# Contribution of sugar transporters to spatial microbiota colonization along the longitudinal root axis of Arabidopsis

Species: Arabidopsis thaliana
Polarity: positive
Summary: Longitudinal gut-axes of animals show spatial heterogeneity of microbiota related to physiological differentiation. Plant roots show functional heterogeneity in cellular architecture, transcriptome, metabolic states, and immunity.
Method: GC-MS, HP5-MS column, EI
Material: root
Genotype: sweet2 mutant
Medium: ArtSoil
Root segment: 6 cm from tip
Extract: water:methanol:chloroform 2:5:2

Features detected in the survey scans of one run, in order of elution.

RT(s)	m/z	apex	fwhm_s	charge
840	185.0	4.4e3	2	-
840	245.0	3.7e3	3	-
840	219.0	3.6e3	5	-
840	201.0	2.4e3	2	-
841	257.0	1.4e4	3	1
841	305.1	1.3e4	2	1
841	133.0	1.2e4	2	-
841	129.0	1.1e4	2	-
841	67.0	5.4e3	2	-
841	319.1	5.0e3	2	-
841	229.1	4.6e3	2	-
841	222.0	3.3e3	3	-
841	171.0	2.9e3	3	-
841	190.0	2.4e3	3	-
841	149.0	1.8e4	3	1
841	465.2	1.7e4	2	1
841	183.0	1.4e4	2	-
841	231.1	8.8e3	2	-
841	143.0	5.9e3	3	-
841	285.0	5.4e3	2	1
841	115.0	4.2e3	3	-
841	301.1	4.2e3	2	1
841	303.1	4.1e3	2	1
841	215.0	3.5e3	2	-
841	116.0	3.5e3	3	-
841	189.0	3.3e3	4	-
841	99.0	2.1e3	3	-
841	232.0	2.8e3	4	-
841	163.0	2.2e3	2	-
844	110.0	4.5e3	2	-
844	242.2	3.2e3	2	-
844	255.0	2.2e3	2	-
845	160.1	1.2e4	2	1
845	346.2	4.1e3	2	-
845	256.1	3.0e3	2	-
845	257.1	2.9e3	2	-
845	262.1	2.6e3	2	1
845	144.0	2.2e3	3	-
845	132.0	1.1e4	2	-
845	129.0	1.0e4	2	-
845	145.1	6.8e3	2	-
845	204.1	5.5e3	4	-
845	201.1	2.5e3	2	-
845	300.1	2.0e3	2	-
846	191.0	5.3e3	6	-
846	218.1	8.6e3	3	-
847	231.1	3.0e3	3	-
847	203.0	2.1e3	3	-
847	219.1	5.0e3	4	-
847	305.1	3.6e3	3	-
847	333.1	8.3e3	2	1
847	292.1	8.9e3	2	1
850	143.0	3.4e3	9	-
852	84.0	2.6e3	3	-
852	174.1	7.6e3	2	-
852	200.0	2.4e3	2	-
852	316.1	1.3e4	2	1
852	173.0	7.8e3	2	-
852	89.0	5.0e3	3	-
852	172.1	4.1e3	2	-
852	141.0	2.2e3	3	-
853	70.0	2.6e3	3	-
856	379.2	2.5e3	2	1
857	135.0	3.4e3	3	-
857	132.0	3.8e3	3	-
857	102.0	3.1e3	2	-
857	85.0	2.3e3	2	-
857	149.0	1.7e4	4	-
857	191.1	8.0e3	3	-
857	228.0	3.9e3	2	-
857	216.1	3.3e3	2	-
857	99.0	2.6e3	2	-
857	86.0	2.1e3	4	-
857	273.0	2.1e3	3	-
857	133.0	1.8e4	2	-
857	117.0	1.8e4	2	-
857	217.1	1.7e4	4	-
857	89.0	1.6e4	2	1
857	103.0	1.4e4	3	-
857	290.1	1.4e4	2	1
857	143.0	1.3e4	3	1
857	101.0	9.5e3	2	-
857	116.0	8.1e3	2	-
857	204.1	7.9e3	3	-
857	72.1	7.4e3	3	-
857	205.1	6.3e3	3	-
857	264.1	6.3e3	2	1
857	288.1	6.1e3	2	1
857	156.1	5.9e3	2	-
857	232.0	5.5e3	2	-
857	258.1	5.5e3	2	-
857	219.1	4.9e3	4	-
857	214.1	4.3e3	2	-
857	163.0	4.2e3	2	1
857	406.1	3.5e3	2	1
857	190.0	3.4e3	3	-
857	115.0	3.2e3	3	-
857	233.1	3.2e3	2	-
857	234.0	3.1e3	2	-
857	422.1	3.1e3	2	1
857	229.0	3.0e3	2	-
857	61.0	2.8e3	3	-
857	215.0	2.7e3	2	-
857	200.0	2.6e3	2	-
857	304.0	2.6e3	2	-
857	155.0	2.5e3	3	-
857	192.0	2.5e3	3	-
857	128.0	2.4e3	3	-
857	262.1	2.2e3	4	-
857	378.1	2.1e3	2	-
857	201.0	2.1e3	3	-
857	247.1	1.2e4	2	1
857	189.1	9.8e3	2	-
857	176.0	8.2e3	2	-
857	218.1	7.9e3	3	-
857	172.1	7.3e3	2	-
857	257.0	6.2e3	2	-
857	188.1	5.2e3	2	-
857	230.1	5.1e3	2	-
857	244.1	5.0e3	2	-
857	203.0	3.9e3	3	-
857	332.1	3.8e3	2	-
857	119.0	3.6e3	2	-
857	272.0	3.3e3	2	-
857	118.0	3.1e3	3	-
857	113.0	3.1e3	3	-
857	361.1	2.7e3	2	-
857	347.2	2.6e3	3	1
857	186.0	2.6e3	2	-
857	226.0	2.6e3	2	-
857	104.0	2.5e3	3	-
857	234.1	2.4e3	2	-
857	170.0	2.1e3	2	-
858	256.0	2.6e3	2	-
858	83.0	2.6e3	2	-
858	150.0	2.1e3	4	-
858	169.0	2.1e3	3	-
858	362.1	2.1e3	2	-
858	259.0	2.9e3	3	-
859	335.1	4.9e3	2	-
859	243.1	3.2e3	5	-
859	292.1	2.2e3	6	-
860	308.1	3.7e3	2	1
862	265.1	3.6e3	2	-
862	264.1	1.1e4	2	-
862	279.1	2.9e3	2	1
863	222.1	5.6e3	2	-
863	223.0	2.8e3	2	1
863	207.0	1.1e4	2	1
863	281.0	8.4e3	2	1
863	295.1	8.3e3	2	1
863	369.1	4.4e3	2	-
863	242.0	4.4e3	2	-
863	355.0	2.8e3	2	1
863	159.0	2.5e3	2	-
863	341.0	2.2e3	2	1
864	175.0	3.2e3	2	-
864	271.0	2.2e3	2	-
864	307.1	2.4e3	2	-
866	130.0	1.8e4	2	-
866	156.0	5.4e3	2	-
866	188.0	5.2e3	2	-
866	155.0	4.2e3	2	-
866	172.0	3.9e3	2	-
866	170.0	3.7e3	2	-
866	102.0	3.3e3	2	-
866	128.0	3.2e3	2	-
867	227.1	9.9e3	2	-
867	84.0	7.7e3	2	-
867	202.1	5.2e3	2	-
867	186.0	3.8e3	2	-
867	187.0	3.2e3	2	-
867	200.0	2.4e3	2	-
867	145.0	2.4e3	2	-
868	241.1	6.2e3	2	-
868	319.1	6.1e3	2	1
868	305.1	3.4e3	2	-
868	244.1	3.1e3	2	-
868	242.0	2.7e3	2	-
868	272.0	2.1e3	2	-
869	205.1	8.8e3	2	-
869	243.1	8.8e3	2	-
869	219.1	7.7e3	2	1
869	169.0	7.3e3	2	-
869	271.1	5.6e3	2	-
869	331.1	5.4e3	2	-
869	345.1	4.1e3	1	1
869	257.0	2.9e3	2	-
869	333.1	2.7e3	2	1
869	233.0	2.4e3	2	-
869	347.1	2.3e3	2	1
869	259.0	2.2e3	2	-
869	218.1	1.6e4	2	-
869	189.0	8.2e3	3	-
869	179.1	8.1e3	2	-
869	231.1	5.3e3	3	-
869	203.1	4.4e3	2	-
869	206.1	3.3e3	2	-
869	467.2	2.9e3	2	1
869	332.1	2.7e3	2	-
869	215.1	2.7e3	2	-
869	190.0	2.4e3	4	-
869	232.0	2.3e3	3	-
869	254.0	2.1e3	2	-
869	159.0	2.2e3	3	-
869	175.0	2.1e3	4	-
870	247.0	2.2e3	3	-
870	258.0	2.4e3	3	-
870	245.1	1.0e4	2	-
870	89.0	4.4e3	3	-
870	246.0	4.1e3	3	-
871	288.1	2.7e3	2	1
871	176.0	2.1e3	2	-
872	307.1	1.1e4	3	1
875	81.0	2.1e3	3	-
875	221.1	7.6e3	2	-
875	89.0	7.1e3	2	-
875	306.1	6.4e3	2	-
875	169.0	4.7e3	2	-
875	345.1	4.3e3	2	1
875	301.1	3.8e3	2	-
875	305.1	1.7e4	2	-
875	220.1	1.6e4	2	-
875	307.1	1.3e4	3	1
875	365.2	8.9e3	2	1
875	435.2	5.3e3	2	1
875	361.1	3.7e3	2	1
875	233.1	3.4e3	2	1
875	163.0	3.3e3	2	-
875	197.0	3.2e3	2	-
875	291.1	3.1e3	2	-
875	222.0	2.9e3	2	-
875	232.0	2.8e3	2	-
875	336.1	2.8e3	1	1
876	117.0	1.8e4	2	-
876	191.0	1.3e4	2	1
876	229.1	1.2e4	2	-
876	158.0	8.4e3	2	-
876	231.0	7.2e3	2	-
876	335.1	7.0e3	2	-
876	230.1	6.1e3	2	-
876	155.0	4.4e3	2	-
876	160.0	4.1e3	2	-
876	118.0	3.8e3	2	-
876	271.1	3.8e3	2	-
876	135.0	3.8e3	2	-
876	142.0	3.6e3	3	-
876	375.1	3.4e3	2	-
876	87.0	2.8e3	2	-
876	406.1	2.6e3	2	1
876	208.0	2.5e3	2	-
876	177.0	2.4e3	2	-
876	174.0	1.8e4	2	-
876	317.1	1.8e4	2	-
876	72.1	1.6e4	2	-
876	116.0	1.3e4	2	-
876	132.0	1.3e4	2	-
876	99.0	1.1e4	2	-
876	101.0	1.1e4	2	-
876	159.0	1.1e4	2	-
876	259.1	1.1e4	2	-
876	143.0	1.0e4	2	-
876	102.0	9.9e3	2	-
876	203.1	9.2e3	2	-
876	246.1	8.4e3	2	-
876	303.1	8.0e3	2	-
876	115.0	7.8e3	2	-
876	215.1	7.3e3	2	-
876	86.0	6.1e3	2	-
876	315.1	6.0e3	2	-
876	186.1	5.9e3	2	-
876	175.0	5.7e3	2	-
876	257.1	5.5e3	2	-
876	302.1	5.3e3	2	-
876	329.1	4.8e3	2	-
876	314.1	4.8e3	2	-
876	289.1	4.5e3	2	-
876	199.0	4.3e3	2	-
876	85.0	3.9e3	2	-
876	141.0	3.7e3	2	-
876	144.0	3.5e3	2	-
876	285.1	3.4e3	2	-
876	185.0	3.3e3	2	-
876	304.1	3.2e3	2	-
876	198.0	3.0e3	2	-
876	145.0	3.0e3	2	-
876	114.0	2.9e3	2	-
876	113.0	2.8e3	2	-
876	71.0	2.5e3	2	-
876	213.0	2.5e3	2	-
876	161.0	2.5e3	2	-
876	170.0	2.4e3	2	-
876	273.1	2.4e3	2	-
876	341.0	2.3e3	2	-
876	227.1	2.2e3	2	-
876	272.0	2.2e3	2	-
876	176.0	2.1e3	2	-
876	202.1	1.6e4	2	-
876	318.1	9.2e3	2	-
876	242.1	8.6e3	1	-
876	288.1	7.4e3	2	-
876	260.1	6.6e3	2	-
876	84.0	5.5e3	2	-
876	200.1	4.6e3	2	-
876	216.1	4.1e3	2	-
876	241.0	2.8e3	2	-
876	214.1	2.8e3	2	-
876	156.0	2.4e3	2	-
876	290.1	2.1e3	2	-
876	70.0	4.1e3	2	-
876	228.0	3.0e3	2	-
876	445.2	2.2e3	2	-
878	429.2	6.9e3	2	-
878	503.2	4.2e3	2	1
878	430.2	3.6e3	2	-
879	428.2	1.5e4	2	-
879	520.3	7.0e3	2	1
879	403.2	4.7e3	2	-
879	404.1	2.3e3	2	-
879	160.0	3.5e3	2	-
881	482.2	2.1e3	2	1
881	236.0	5.0e3	2	1
881	435.2	2.4e3	3	1
881	257.0	2.9e3	3	-
882	178.0	6.6e3	2	-
882	369.1	3.1e3	2	1
882	397.1	2.6e3	2	1
882	203.1	1.7e4	2	-
882	243.1	9.5e3	3	-
882	169.0	9.5e3	2	-
882	290.1	8.6e3	2	-
882	271.1	5.8e3	2	1
882	287.1	5.5e3	2	1
882	345.1	5.0e3	3	-
882	317.1	4.7e3	3	-
882	87.0	3.9e3	2	-
882	259.1	3.4e3	2	-
882	361.2	3.3e3	3	1
882	71.0	3.0e3	2	-
882	289.1	2.8e3	3	-
882	273.0	2.6e3	3	-
882	81.0	2.5e3	3	-
882	368.1	2.5e3	2	-
882	335.1	2.2e3	2	-
882	146.1	1.4e4	2	-
882	377.2	1.3e4	2	1
882	116.0	8.0e3	2	-
882	303.1	3.9e3	4	-
882	185.1	3.1e3	3	-
882	255.0	2.7e3	2	-
882	179.0	2.2e3	2	-
882	346.1	2.1e3	2	-
883	188.1	6.8e3	3	-
884	241.1	2.1e3	5	-
885	88.0	3.2e3	2	-
885	97.0	2.2e3	3	-
885	143.0	1.4e4	2	-
885	172.1	9.8e3	2	-
885	173.0	9.7e3	2	-
885	332.1	7.0e3	2	-
885	132.0	5.5e3	2	-
885	279.1	5.5e3	2	1
885	270.1	4.4e3	2	-
885	304.1	3.3e3	2	-
885	259.1	3.2e3	3	-
885	240.0	3.2e3	2	-
885	209.0	2.8e3	2	-
885	261.1	2.8e3	2	-
885	432.2	2.7e3	3	-
885	168.1	2.5e3	2	-
885	141.0	2.5e3	2	-
885	342.1	2.0e3	2	-
885	221.1	1.8e4	2	1
885	163.0	1.6e4	2	1
885	365.2	1.5e4	2	-
885	306.1	1.4e4	2	-
885	234.1	1.4e4	2	-
885	232.1	1.4e4	2	-
885	100.0	1.3e4	3	-
885	101.0	1.3e4	2	-
885	300.1	1.2e4	2	1
885	244.1	1.2e4	2	-
885	177.1	1.2e4	2	1
885	374.2	1.2e4	2	1
885	246.1	1.1e4	2	-
885	278.1	1.1e4	2	-
885	269.1	1.0e4	2	-
885	376.2	1.0e4	2	-
885	114.0	9.2e3	2	-
885	343.1	9.0e3	2	-
885	275.1	8.3e3	2	-
885	210.1	8.3e3	2	1
885	102.1	8.1e3	2	-
885	175.0	8.0e3	2	-
885	186.1	8.0e3	2	-
885	145.0	7.9e3	2	-
885	83.0	7.7e3	2	-
885	202.1	7.3e3	2	-
885	142.1	7.3e3	2	-
885	215.1	7.2e3	2	-
